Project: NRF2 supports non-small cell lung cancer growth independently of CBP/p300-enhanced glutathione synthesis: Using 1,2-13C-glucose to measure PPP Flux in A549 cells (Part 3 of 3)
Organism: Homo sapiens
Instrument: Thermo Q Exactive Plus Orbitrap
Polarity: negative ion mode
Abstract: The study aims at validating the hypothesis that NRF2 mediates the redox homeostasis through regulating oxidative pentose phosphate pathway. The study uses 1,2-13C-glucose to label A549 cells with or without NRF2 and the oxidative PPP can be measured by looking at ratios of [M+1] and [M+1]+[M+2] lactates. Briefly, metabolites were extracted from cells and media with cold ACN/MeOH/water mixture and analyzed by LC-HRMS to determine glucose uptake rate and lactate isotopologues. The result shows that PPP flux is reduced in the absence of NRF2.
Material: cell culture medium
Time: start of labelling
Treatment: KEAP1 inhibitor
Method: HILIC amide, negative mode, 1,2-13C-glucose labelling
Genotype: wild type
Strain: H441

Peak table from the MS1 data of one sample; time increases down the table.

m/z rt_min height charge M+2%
239.059 2.07 8.7e4 - -
216.853 2.07 8.6e4 - -
241.050 2.07 8.5e4 - -
161.841 2.07 8.5e4 - -
128.045 2.07 8.5e4 - -
237.916 2.07 8.5e4 - -
127.025 2.07 7.6e4 - -
303.067 2.07 7.2e4 - -
372.107 2.07 7.2e4 - -
314.083 2.07 6.9e4 - -
170.832 2.08 2.8e5 - -
96.968 2.08 1.8e5 - -
304.012 2.08 1.8e5 - -
400.101 2.08 1.4e5 - -
166.834 2.08 1.2e5 - -
161.935 2.08 1.1e5 - -
168.066 2.08 1.0e5 - -
262.784 2.08 9.1e4 - -
199.804 2.08 8.8e4 - -
286.772 2.08 7.6e4 - -
323.961 2.08 7.1e4 - -
226.816 2.08 7.0e4 - -
321.065 2.08 6.8e4 - -
267.054 2.08 6.7e4 - -
130.956 2.08 8.7e5 - -
160.934 2.08 8.4e5 - -
180.839 2.08 7.7e5 - -
174.963 2.08 4.7e5 - -
138.889 2.08 3.5e5 - -
162.841 2.08 3.3e5 - -
124.990 2.08 3.3e5 - -
238.913 2.08 3.2e5 - -
150.888 2.08 2.2e5 - -
173.828 2.08 2.1e5 - -
105.969 2.08 2.0e5 - -
254.938 2.08 1.9e5 - -
197.807 2.08 1.8e5 - -
342.078 2.08 1.7e5 - -
150.886 2.08 1.7e5 - -
152.883 2.08 1.5e5 - -
280.938 2.08 1.3e5 - -
195.810 2.08 1.3e5 - -
323.020 2.08 1.0e5 - -
346.117 2.08 9.8e4 - -
210.842 2.08 9.2e4 - -
239.912 2.08 8.3e4 - -
240.028 2.08 8.3e4 - -
344.075 2.08 8.3e4 - -
264.781 2.08 7.6e4 - -
94.029 2.08 7.0e4 - -
158.039 2.08 6.7e4 - -
103.972 2.09 6.2e5 - -
76.953 2.09 2.5e5 - -
176.960 2.09 1.7e5 - -
367.872 2.09 1.7e5 - -
327.067 2.09 1.7e5 1 -
99.924 2.09 1.4e5 - -
202.828 2.09 1.3e5 - -
131.889 2.09 1.2e5 - -
138.038 2.09 8.3e4 - -
105.988 2.09 7.8e4 - -
199.953 2.09 7.2e4 - -
159.844 2.09 9.6e4 - -
369.870 2.09 8.2e4 - -
346.260 2.09 7.4e4 - -
326.187 2.09 6.8e4 - -
128.891 2.09 7.5e5 1 101
132.945 2.09 7.0e4 - -
272.883 2.10 5.4e5 - -
248.846 2.10 4.8e5 - -
125.899 2.10 1.6e5 - -
234.921 2.10 1.4e5 - -
153.030 2.10 1.1e5 - -
171.888 2.10 1.0e5 - -
248.998 2.10 9.2e4 - -
290.906 2.10 7.8e4 - -
115.919 2.10 7.2e4 - -
288.909 2.10 7.2e5 - -
100.932 2.10 3.9e5 - -
212.928 2.10 3.3e5 - -
192.958 2.10 2.6e5 - -
560.876 2.10 2.5e5 - -
287.911 2.10 2.2e5 - -
162.838 2.10 1.5e5 - -
562.873 2.10 1.2e5 - -
273.883 2.10 1.1e5 - -
386.944 2.10 9.7e4 - -
157.862 2.10 8.6e4 - -
173.956 2.10 7.2e4 - -
209.934 2.11 1.0e6 - -
168.913 2.11 1.9e5 - -
212.935 2.11 9.0e4 - -
289.908 2.11 8.7e4 - -
238.926 2.11 8.6e4 - -
172.842 2.11 8.3e4 - -
312.172 2.11 7.6e4 - -
101.932 2.11 6.9e4 - -
364.889 2.11 1.5e5 - -
385.228 2.11 7.7e4 - -
222.990 2.11 7.2e4 - -
